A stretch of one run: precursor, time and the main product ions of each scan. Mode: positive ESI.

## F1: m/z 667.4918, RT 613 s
(158.9637, 8)
(184.8889, 15)
(226.9520, 12)
(284.8109, 20)
(345.2359, 13)
(556.3557, 9)
(628.4939, 14)
(667.4924, 1000)

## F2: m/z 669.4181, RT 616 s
(145.0606, 13)
(158.9616, 22)
(216.9221, 20)
(226.9509, 29)
(284.8104, 19)
(294.2417, 22)
(308.2626, 16)
(322.2773, 21)
(323.1947, 16)
(325.2101, 25)
(330.2690, 13)
(414.2903, 13)
(629.3696, 16)
(667.4904, 316)
(669.4183, 1000)

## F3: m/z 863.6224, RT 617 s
(190.9005, 31)
(216.9284, 49)
(226.9521, 33)
(400.7332, 35)
(457.3640, 44)
(808.5289, 30)
(863.6247, 1000)

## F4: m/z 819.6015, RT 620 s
(162.9041, 42)
(218.9243, 39)
(309.2780, 58)
(677.5151, 39)
(678.5183, 42)
(699.4962, 69)
(700.4982, 70)
(701.5136, 36)
(819.5993, 1000)

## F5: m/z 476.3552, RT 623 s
(80.9475, 27)
(184.8870, 21)
(473.3416, 20)
(474.3110, 19)
(476.3563, 1000)

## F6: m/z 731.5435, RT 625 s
(184.8878, 6)
(216.9199, 10)
(415.1958, 7)
(419.2519, 41)
(675.5034, 6)
(728.5552, 6)
(729.5666, 6)
(731.5455, 1000)

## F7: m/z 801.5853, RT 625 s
(184.8868, 9)
(216.9241, 10)
(226.9498, 18)
(419.2615, 9)
(420.2552, 9)
(637.4852, 12)
(801.5880, 1000)

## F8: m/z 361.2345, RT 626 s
(158.9639, 78)
(184.8856, 46)
(249.1108, 61)
(361.2368, 1000)

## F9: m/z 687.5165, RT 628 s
(216.9201, 13)
(226.9545, 7)
(685.4385, 23)
(687.5176, 1000)

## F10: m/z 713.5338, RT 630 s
(226.9513, 7)
(713.5344, 1000)

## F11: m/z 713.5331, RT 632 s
(208.8923, 9)
(216.9187, 24)
(713.5330, 1000)

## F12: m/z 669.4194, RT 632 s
(216.9190, 13)
(226.9497, 15)
(325.2105, 11)
(499.3680, 12)
(667.4059, 11)
(667.4556, 14)
(667.7917, 20)
(669.4186, 1000)

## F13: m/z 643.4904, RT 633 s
(309.2787, 39)
(325.2085, 50)
(358.2912, 34)
(574.5070, 38)
(605.4495, 43)
(606.4519, 36)
(641.3674, 29)
(641.5206, 29)
(643.4929, 1000)

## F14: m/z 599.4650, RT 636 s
(90.9735, 24)
(158.9634, 30)
(184.8896, 16)
(200.9524, 33)
(216.9192, 14)
(226.9487, 48)
(487.3371, 20)
(597.3393, 18)
(599.4644, 1000)

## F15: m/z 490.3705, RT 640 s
(90.9773, 13)
(158.9634, 19)
(195.0354, 8)
(216.9224, 15)
(226.9511, 17)
(490.3719, 1000)

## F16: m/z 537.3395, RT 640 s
(156.0708, 11)
(158.9627, 11)
(200.9516, 16)
(216.9222, 25)
(256.2608, 14)
(281.2955, 21)
(282.2780, 103)
(299.3083, 17)
(300.3080, 11)
(363.7916, 14)
(537.3402, 1000)

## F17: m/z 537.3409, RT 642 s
(82.9443, 13)
(264.2720, 12)
(281.2949, 23)
(282.2790, 120)
(283.2818, 13)
(299.3136, 10)
(537.3394, 1000)

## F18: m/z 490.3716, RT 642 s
(80.9457, 59)
(82.9444, 47)
(90.9772, 115)
(158.9640, 118)
(171.0629, 65)
(216.9207, 96)
(226.9530, 44)
(487.3205, 47)
(487.3550, 83)
(490.3706, 1000)

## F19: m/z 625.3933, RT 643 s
(351.9582, 23)
(393.9705, 43)
(413.9785, 24)
(415.9714, 26)
(455.9881, 34)
(475.9908, 29)
(477.9908, 53)
(540.0079, 137)
(541.0069, 37)
(558.0184, 37)
(622.0280, 1000)
(623.0309, 211)
(625.3922, 500)

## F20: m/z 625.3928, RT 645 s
(393.9683, 30)
(455.9911, 23)
(475.9922, 27)
(477.9898, 44)
(540.0071, 131)
(541.0095, 33)
(558.0156, 61)
(622.0287, 1000)
(623.0310, 239)
(625.3927, 502)

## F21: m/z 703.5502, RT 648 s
(158.9637, 31)
(281.0522, 29)
(327.2282, 50)
(419.2514, 130)
(420.2571, 38)
(449.2791, 50)
(701.4333, 43)
(701.5116, 493)
(703.5486, 1000)

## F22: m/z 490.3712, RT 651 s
(90.9766, 128)
(155.0690, 75)
(158.9632, 129)
(216.9196, 138)
(226.9521, 77)
(381.1940, 50)
(487.3605, 77)
(488.4866, 51)
(490.3727, 1000)

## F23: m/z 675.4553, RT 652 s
(200.9530, 29)
(325.2112, 443)
(326.2155, 85)
(327.2267, 443)
(328.2307, 68)
(359.1471, 23)
(551.3292, 24)
(563.4631, 21)
(607.4663, 1000)
(607.5900, 20)
(608.4733, 363)
(609.4745, 56)
(672.4343, 27)

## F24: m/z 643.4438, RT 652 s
(80.9495, 62)
(82.9449, 31)
(158.9663, 26)
(325.2121, 663)
(326.2140, 136)
(327.2291, 483)
(328.2300, 100)
(585.4851, 102)
(586.4998, 48)
(588.5447, 27)
(607.3956, 27)
(607.4676, 1000)
(608.4705, 437)
(609.4762, 76)
(641.3593, 34)
(641.4293, 21)

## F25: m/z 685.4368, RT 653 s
(685.4366, 1000)

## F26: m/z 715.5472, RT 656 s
(216.9250, 54)
(226.9508, 82)
(713.4476, 966)
(715.5466, 1000)

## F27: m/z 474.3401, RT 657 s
(90.9755, 9)
(106.0644, 10)
(177.0779, 8)
(208.0415, 112)
(209.0485, 41)
(471.3239, 16)
(472.3151, 7)
(474.3405, 1000)

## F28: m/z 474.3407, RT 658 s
(90.9761, 7)
(154.0424, 7)
(158.9608, 6)
(208.0424, 138)
(209.0483, 63)
(210.0455, 10)
(474.3407, 1000)

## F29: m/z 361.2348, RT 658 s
(90.9762, 262)
(158.9649, 156)
(226.9511, 83)
(361.2333, 1000)

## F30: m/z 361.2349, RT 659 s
(90.9756, 329)
(158.9626, 149)
(226.9550, 49)
(361.2363, 1000)

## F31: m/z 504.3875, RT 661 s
(80.9494, 18)
(437.1912, 12)
(504.3866, 1000)

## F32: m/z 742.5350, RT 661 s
(226.9510, 34)
(460.2814, 182)
(461.2817, 50)
(608.4822, 21)
(615.4988, 145)
(616.5096, 42)
(742.5365, 1000)

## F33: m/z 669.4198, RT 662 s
(158.9647, 19)
(203.1803, 18)
(213.1658, 18)
(216.9230, 13)
(226.9498, 51)
(323.1647, 13)
(323.2749, 38)
(325.2154, 18)
(341.2827, 38)
(416.3163, 79)
(667.5590, 14)
(669.4196, 1000)

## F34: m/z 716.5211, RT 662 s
(158.9633, 27)
(216.9197, 35)
(226.9527, 20)
(460.2786, 250)
(461.2829, 67)
(713.4468, 664)
(714.4493, 322)
(716.5198, 1000)

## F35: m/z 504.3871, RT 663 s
(501.3416, 19)
(504.3876, 1000)

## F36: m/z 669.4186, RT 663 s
(158.9628, 35)
(189.1681, 13)
(200.9509, 14)
(226.9501, 57)
(416.3197, 30)
(669.4185, 1000)

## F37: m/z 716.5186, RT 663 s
(216.9225, 89)
(226.9501, 79)
(460.2775, 99)
(713.4460, 1000)
(714.3617, 36)
(714.4542, 642)
(716.5230, 281)

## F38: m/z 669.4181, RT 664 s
(158.9642, 34)
(216.9216, 17)
(226.9512, 46)
(666.6104, 13)
(669.4185, 1000)

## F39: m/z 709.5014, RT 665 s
(200.9486, 40)
(216.9208, 43)
(218.9204, 37)
(641.5124, 1000)
(642.5137, 398)
(643.5264, 48)
(706.9954, 40)
(707.1679, 53)
(707.4899, 29)

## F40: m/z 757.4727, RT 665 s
(90.9770, 48)
(216.9224, 95)
(218.9185, 58)
(226.9496, 176)
(352.9001, 47)
(641.5178, 115)
(642.5170, 77)
(757.4711, 1000)

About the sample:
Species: Homo sapiens
Instrument: maXis
Preparation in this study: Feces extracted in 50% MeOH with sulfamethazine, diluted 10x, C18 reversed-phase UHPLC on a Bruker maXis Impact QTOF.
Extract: 50% methanol
Material: feces
Treatment: no buffer
Clinical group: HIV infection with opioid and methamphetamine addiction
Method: C18 RP-UHPLC, Bruker maXis Impact
Project: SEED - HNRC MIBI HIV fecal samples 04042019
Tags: CMI, SEED, HIV, fecal, Human
